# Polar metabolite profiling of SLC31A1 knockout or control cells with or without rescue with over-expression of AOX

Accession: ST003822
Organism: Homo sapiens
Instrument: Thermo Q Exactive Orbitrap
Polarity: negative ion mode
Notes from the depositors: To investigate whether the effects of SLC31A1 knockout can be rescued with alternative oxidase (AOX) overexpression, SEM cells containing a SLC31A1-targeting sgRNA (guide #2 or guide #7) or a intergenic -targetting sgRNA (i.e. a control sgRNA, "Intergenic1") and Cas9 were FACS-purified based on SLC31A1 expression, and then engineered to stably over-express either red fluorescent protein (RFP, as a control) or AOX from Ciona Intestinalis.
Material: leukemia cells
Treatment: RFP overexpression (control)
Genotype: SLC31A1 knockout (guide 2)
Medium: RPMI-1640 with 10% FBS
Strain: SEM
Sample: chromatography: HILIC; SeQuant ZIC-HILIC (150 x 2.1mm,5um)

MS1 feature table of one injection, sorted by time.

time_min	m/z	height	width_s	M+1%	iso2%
5.81	394.883	7.7e5	3	-	-
5.81	458.909	4.1e5	22	-	-
5.82	85.030	1.1e6	25	-	-
5.82	167.988	5.0e5	12	-	-
5.82	257.938	4.1e5	3	-	-
5.82	353.976	3.4e5	4	-	-
5.84	335.017	2.8e5	4	-	-
5.84	106.996	1.0e6	6	-	-
5.84	197.481	4.0e5	6	-	-
5.87	759.975	6.9e5	15	-	-
5.87	87.009	5.6e5	34	-	-
5.87	154.015	5.3e5	9	-	-
5.87	258.026	4.9e5	9	-	-
5.87	156.996	4.0e5	6	-	-
5.88	396.022	5.3e5	6	-	-
5.89	241.974	3.3e5	7	-	-
5.91	234.985	4.4e5	7	-	-
5.91	760.972	3.9e5	10	-	-
5.94	174.002	7.2e5	19	-	-
5.96	152.985	9.1e5	16	-	-
5.96	78.906	3.3e5	19	-	-
5.98	258.004	1.4e6	21	-	-
5.98	229.962	2.8e5	9	-	-
5.99	106.996	1.3e6	15	-	-
5.99	94.996	8.2e5	18	-	-
5.99	175.486	6.7e5	10	-	-
5.99	197.481	5.2e5	9	-	-
5.99	200.013	4.5e5	12	-	-
6.01	246.023	4.3e5	9	-	-
6.01	258.977	1.3e6	16	-	-
6.01	179.996	4.9e5	7	-	-
6.06	152.985	9.3e5	7	-	-
6.06	259.970	7.9e5	37	-	-
6.06	225.997	7.9e5	11	-	-
6.06	124.987	5.4e5	24	-	-
6.08	395.051	7.6e5	16	-	-
6.08	307.130	3.6e5	3	-	-
6.08	618.958	3.1e5	4	-	-
6.08	396.176	2.6e5	6	-	-
6.09	153.946	3.7e5	9	-	-
6.11	306.967	1.3e6	39	-	-
6.11	394.748	9.8e5	7	-	-
6.11	205.974	6.5e5	24	-	-
6.11	287.042	5.8e5	8	-	-
6.14	154.996	9.9e5	10	-	-
6.14	307.004	9.9e5	6	-	-
6.14	189.992	4.5e5	10	-	-
6.14	108.003	4.2e5	6	-	-
6.14	98.994	2.9e5	6	-	-
6.16	306.957	6.4e5	6	-	-
6.16	87.997	1.3e6	13	-	-
6.16	112.988	1.1e6	9	-	-
6.16	395.995	9.3e5	27	-	-
6.16	201.021	7.3e5	25	-	-
6.16	257.866	5.8e5	4	-	-
6.16	353.975	5.2e5	7	-	-
6.18	394.881	8.8e5	9	-	-
6.19	256.974	1.0e6	9	-	-
6.19	154.058	4.8e5	7	-	-
6.19	368.012	3.7e5	11	-	-
6.19	307.129	3.5e5	6	-	-
6.21	154.004	7.7e5	9	-	-
6.21	71.014	5.3e5	7	-	-
6.21	88.107	4.9e5	10	-	-
6.23	258.004	1.1e6	22	-	-
6.23	258.093	1.1e6	7	-	-
6.23	214.987	9.3e5	19	-	-
6.23	198.002	7.4e5	9	-	-
6.23	134.007	7.2e5	18	-	-
6.23	246.024	3.6e5	6	-	-
6.26	87.997	1.4e6	7	-	-
6.26	152.985	1.2e6	9	-	-
6.26	277.996	1.1e6	13	-	-
6.26	759.975	6.4e5	6	-	-
6.26	287.042	5.2e5	7	-	-
6.26	184.023	4.2e5	6	-	-
6.26	197.978	3.6e5	7	-	-
6.28	395.182	1.4e6	4	-	-
6.28	232.986	9.3e5	6	-	-
6.28	232.994	7.7e5	7	-	-
6.30	277.992	1.3e6	30	-	-
6.30	395.050	9.4e5	24	-	-
6.30	395.914	8.9e5	36	-	-
6.31	257.871	1.3e6	8	-	-
6.31	229.016	7.3e5	9	-	-
6.31	246.023	5.5e5	12	-	-
6.31	175.486	5.0e5	12	-	-
6.31	353.975	4.1e5	5	-	-
6.33	262.988	1.0e6	44	-	-
6.33	106.996	1.2e6	9	-	-
6.33	258.090	1.0e6	10	-	-
6.33	154.996	8.0e5	6	-	-
6.33	795.942	6.6e5	22	-	-
6.33	174.002	5.2e5	16	-	-
6.33	108.003	4.6e5	13	-	-
6.33	215.988	4.5e5	9	-	-
6.33	153.946	4.0e5	18	-	-
6.33	189.979	3.2e5	7	-	-
6.36	395.169	1.5e6	6	-	-
6.36	87.009	5.7e5	6	-	-
6.36	156.001	5.0e5	30	-	-
6.36	78.906	4.0e5	15	-	-
6.36	212.018	3.8e5	6	-	-
6.36	199.991	2.9e5	6	-	-
6.38	395.927	1.0e6	30	-	-
6.38	214.995	9.4e5	7	-	-
6.38	259.970	8.8e5	6	-	-
6.38	90.028	7.3e5	43	-	-
6.38	243.990	3.7e5	12	-	-
6.38	154.048	3.5e5	15	-	-
6.41	399.962	5.6e5	5	-	-
6.41	307.129	2.6e5	5	-	-
6.43	395.036	1.4e6	6	-	-
6.43	258.018	4.0e5	6	-	-
6.43	229.016	5.0e5	4	-	-
6.46	167.988	5.0e5	12	-	-
6.46	88.106	3.9e5	7	-	-
6.48	108.004	3.7e5	7	-	-
6.48	310.977	2.6e5	9	-	-
6.50	395.187	6.2e5	4	-	-
6.51	154.963	9.0e5	10	-	-
6.53	335.017	3.4e5	18	-	-
6.53	152.985	6.5e5	13	-	-
6.53	248.973	3.3e5	4	-	-
6.53	88.107	2.8e5	13	-	-
6.53	232.986	1.9e5	9	-	-
6.56	812.925	1.3e6	25	-	-
6.56	258.092	3.7e5	4	-	-
6.56	307.129	1.5e5	7	-	-
6.58	154.996	5.7e5	12	-	-
6.58	625.953	2.7e5	13	-	-
6.58	391.034	2.3e5	5	-	-
6.58	428.936	2.1e5	6	-	-
6.60	379.979	2.6e5	14	-	-
6.61	106.996	5.0e5	7	-	-
6.61	378.970	1.9e5	12	-	-
6.61	275.040	1.8e5	7	-	-
6.63	759.975	1.2e6	15	-	-
6.63	200.998	2.8e5	15	-	-
6.63	102.020	1.8e5	6	-	-
6.63	399.961	1.3e5	9	-	-
6.63	232.994	1.2e5	4	-	-
6.65	394.743	3.5e5	3	-	-
6.65	316.040	2.2e5	21	-	-
6.66	813.927	4.5e5	19	80	-
6.66	201.026	3.8e5	15	-	-
6.66	382.966	1.9e5	11	-	-
6.66	84.332	1.2e5	7	-	-
6.68	245.016	1.6e6	18	-	-
6.68	217.021	6.7e5	22	-	-
6.68	761.973	2.0e5	13	-	-
6.68	229.959	2.0e5	10	-	-
6.68	125.007	1.7e5	10	-	-
6.68	244.008	1.1e5	7	-	-
6.68	256.974	1.0e5	7	-	-
6.71	99.009	1.2e6	6	-	-
6.71	760.970	6.6e5	15	-	-
6.71	291.053	6.0e5	5	-	-
6.71	302.053	1.6e5	24	-	-
6.71	301.057	1.5e5	11	-	-
6.71	395.757	1.1e5	4	-	-
6.71	335.043	8.4e4	4	-	-
6.73	247.063	1.1e6	6	-	-
6.73	333.047	1.1e6	19	12	-
6.73	163.061	9.4e5	15	-	-
6.73	287.041	5.7e5	21	-	-
6.73	154.996	4.4e5	10	-	-
6.73	108.004	3.3e5	60	-	-
6.73	246.067	2.8e5	6	-	-
6.73	126.905	2.6e5	16	-	-
6.73	378.989	2.1e5	10	-	-
6.73	203.020	2.0e5	19	-	-
6.73	103.040	1.9e5	19	-	-
6.73	154.048	1.7e5	12	-	-
6.73	134.049	1.7e5	6	-	-
6.73	171.139	1.7e5	7	-	-
6.73	167.988	1.5e5	6	-	-
6.73	291.036	1.3e5	21	-	-
6.73	91.249	1.3e5	15	-	-
6.73	292.011	1.2e5	16	-	-
6.73	288.975	1.2e5	4	-	-
6.73	109.041	1.1e5	13	-	-
6.73	227.202	8.9e4	7	-	-
6.73	372.957	8.8e4	6	-	-
6.75	386.973	1.2e5	4	-	-
6.76	321.002	1.5e6	19	-	-
6.76	203.037	1.3e6	7	-	-
6.76	120.999	1.1e6	24	-	-
6.76	165.997	7.6e5	21	-	-
6.76	207.051	5.5e5	25	-	-
6.76	142.015	5.4e5	22	-	-
6.76	366.997	5.4e5	7	-	-
6.76	136.041	3.8e5	36	-	-
6.76	247.027	3.4e5	6	-	-
6.76	555.022	3.3e5	15	-	-
6.76	151.052	2.1e5	19	-	-
6.76	205.036	2.0e5	21	-	-
6.76	122.007	2.0e5	24	-	-
6.76	130.040	1.8e5	16	-	-
6.76	273.062	1.7e5	14	-	-
